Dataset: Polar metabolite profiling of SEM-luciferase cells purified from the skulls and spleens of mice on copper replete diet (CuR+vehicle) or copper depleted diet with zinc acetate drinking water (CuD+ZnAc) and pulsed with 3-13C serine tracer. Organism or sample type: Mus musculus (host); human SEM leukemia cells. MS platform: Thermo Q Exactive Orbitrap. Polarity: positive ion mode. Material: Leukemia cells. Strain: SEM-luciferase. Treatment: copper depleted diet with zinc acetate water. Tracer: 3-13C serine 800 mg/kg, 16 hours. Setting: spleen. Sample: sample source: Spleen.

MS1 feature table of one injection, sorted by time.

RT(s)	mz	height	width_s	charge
163	255.200	2.5e5	67	-
163	355.323	2.2e5	45	-
163	250.982	2.1e5	59	-
163	518.223	2.0e5	44	-
163	230.243	2.0e5	22	-
163	150.127	1.9e5	14	-
163	411.355	1.9e5	28	-
163	243.092	1.9e5	9	-
163	330.322	1.7e5	9	-
163	328.991	1.5e5	9	-
163	256.257	1.5e5	9	-
163	136.111	1.4e5	28	-
164	246.164	4.6e5	20	-
164	126.054	2.1e5	41	-
164	240.148	1.9e5	10	-
164	134.081	1.6e5	8	-
165	89.071	1.9e5	7	-
165	159.157	1.8e5	36	-
165	932.805	1.7e5	9	-
165	710.485	1.7e5	9	-
165	207.122	1.5e5	7	-
166	216.156	1.8e5	17	-
167	126.102	3.8e5	11	-
167	173.132	2.0e5	28	-
167	234.144	1.7e5	20	-
167	490.855	1.6e5	5	-
168	480.919	2.8e5	33	-
168	438.195	2.2e5	41	-
169	239.135	3.5e5	55	-
169	916.807	3.5e5	10	-
169	422.955	2.3e5	20	-
169	502.214	1.6e5	85	-
169	200.055	1.5e5	6	-
171	505.948	3.1e5	21	-
171	74.060	2.8e5	69	-
171	240.065	2.1e5	14	-
172	188.091	2.6e5	21	-
172	193.001	2.5e5	60	-
172	904.563	2.5e5	22	-
172	231.079	1.8e5	11	-
172	326.364	1.7e5	11	-
172	97.652	1.7e5	5	-
172	184.073	1.6e5	26	-
172	114.054	1.6e5	10	-
172	797.592	1.5e5	8	-
173	385.029	2.1e5	14	-
173	124.039	2.0e5	30	-
173	165.047	1.9e5	15	-
173	144.138	1.7e5	30	-
173	97.101	1.5e5	8	-
174	884.832	4.4e5	10	1
174	528.877	1.8e5	7	-
174	112.095	1.7e5	20	-
175	523.921	3.8e5	15	-
175	506.224	2.8e5	55	-
175	141.065	2.8e5	29	-
175	454.898	2.3e5	7	-
175	136.021	2.3e5	315	-
175	381.002	1.6e5	24	-
175	274.266	1.5e5	16	-
175	484.355	1.4e5	8	-
175	700.494	1.3e5	9	-
176	121.039	4.9e5	22	-
176	261.123	3.0e5	25	-
176	209.100	2.6e5	23	-
176	422.298	2.5e5	8	-
176	128.070	2.5e5	60	-
176	202.107	2.5e5	17	-
176	190.107	2.2e5	49	-
176	247.160	2.1e5	30	-
176	716.488	2.0e5	8	-
176	190.097	1.9e5	28	-
176	556.408	1.8e5	13	-
176	743.507	1.6e5	11	-
176	186.148	1.5e5	8	-
176	368.406	1.4e5	80	-
177	486.975	5.2e5	22	-
177	412.914	4.1e5	34	-
177	148.096	2.8e5	14	-
177	111.493	2.6e5	38	-
177	862.850	2.4e5	15	-
177	614.449	2.3e5	53	-
177	377.244	1.7e5	10	-
177	489.331	1.6e5	28	-
179	222.218	2.9e5	22	-
180	448.337	1.5e5	5	-
180	332.135	1.3e5	6	-
181	137.070	4.9e5	17	-
181	139.050	4.0e5	24	-
181	324.276	1.9e5	69	-
182	449.955	3.0e5	26	-
182	283.181	1.9e5	80	-
182	330.322	1.3e5	10	-
183	217.101	2.2e5	16	-
183	201.086	1.6e5	13	-
183	420.296	1.5e5	138	-
184	650.434	5.4e5	48	-
184	428.925	3.9e5	30	-
184	146.117	3.4e5	14	-
184	240.097	2.7e5	15	-
184	254.102	2.6e5	61	-
184	276.171	2.5e5	17	-
184	446.201	2.5e5	20	-
184	446.003	2.2e5	34	-
184	412.298	1.9e5	25	-
184	328.991	1.7e5	44	-
184	118.122	1.7e5	10	-
184	138.054	1.7e5	5	-
184	309.215	1.6e5	34	-
184	254.205	1.5e5	70	-
184	116.106	1.4e5	65	-
185	154.097	5.5e5	8	-
185	136.086	5.4e5	7	-
185	125.082	5.3e5	9	-
185	791.936	4.8e5	11	-
185	125.070	4.7e5	87	-
185	110.071	4.5e5	8	-
185	139.086	4.2e5	16	-
185	179.092	3.8e5	10	-
185	150.102	3.8e5	8	-
185	168.011	3.4e5	10	-
185	90.546	3.3e5	54	-
185	148.086	3.2e5	8	-
185	163.097	3.1e5	10	-
185	138.066	3.0e5	9	-
185	115.086	3.0e5	10	-
185	155.092	2.8e5	8	-
185	138.102	2.7e5	6	-
185	126.066	2.4e5	20	-
185	165.113	2.3e5	8	-
185	123.066	2.3e5	7	-
185	336.009	2.2e5	75	-
185	145.097	2.1e5	11	-
185	245.059	2.0e5	15	-
185	170.092	1.6e5	8	-
185	128.106	1.5e5	14	-
185	135.080	1.3e5	10	-
185	90.658	1.3e5	11	-
187	445.994	4.9e5	33	-
187	140.070	2.0e5	18	-
187	157.133	1.6e5	39	-
187	305.145	1.5e5	7	-
187	200.127	1.5e5	60	-
187	338.020	1.4e5	11	-
187	240.191	1.3e5	5	-
187	445.309	1.2e5	28	-
187	156.065	1.2e5	57	-
188	750.375	2.2e5	56	-
188	621.406	2.2e5	54	-
188	123.080	1.6e5	30	-
188	362.141	1.5e5	76	-
189	90.547	4.3e5	60	-
189	267.076	2.4e5	60	-
189	242.207	1.9e5	49	-
189	446.987	1.8e5	22	-
189	846.412	1.6e5	28	-
189	381.152	1.5e5	64	-
189	271.087	1.4e5	21	-
189	114.054	1.4e5	11	-
189	214.069	1.3e5	13	-
190	71.938	5.4e5	67	-
190	72.050	3.0e5	67	-
190	72.049	2.4e5	79	-
190	445.703	2.3e5	26	-
190	290.077	2.2e5	11	-
190	271.037	2.2e5	18	-
190	203.061	1.9e5	151	-
190	95.060	1.8e5	41	-
190	214.089	1.6e5	15	-
190	814.655	1.5e5	11	-
190	238.085	1.3e5	94	-
190	253.185	1.1e5	8	-
191	411.922	4.6e5	33	-
191	213.085	4.3e5	46	-
191	403.096	2.3e5	51	-
191	461.181	2.0e5	30	-
191	512.382	2.0e5	22	-
191	869.916	2.0e5	76	-
191	326.994	1.5e5	64	-
192	795.578	1.4e5	7	-
192	483.378	1.2e5	38	-
192	90.658	1.0e5	8	-
194	311.210	1.2e5	16	-
194	112.095	1.2e5	9	-
194	184.132	1.1e5	6	-
195	366.986	1.2e5	9	-
195	282.106	1.0e5	13	-
195	836.585	9.9e4	8	-
195	431.011	9.8e4	7	-
196	283.069	2.4e5	106	-
197	445.910	3.1e5	22	-
197	171.076	1.6e5	55	-
197	445.151	1.1e5	9	-
197	705.551	1.1e5	9	-
198	235.003	2.0e5	14	-
198	231.093	2.0e5	22	-
198	359.188	1.6e5	20	-
198	537.157	1.3e5	17	-
198	315.111	1.3e5	13	-
198	332.135	1.2e5	11	-
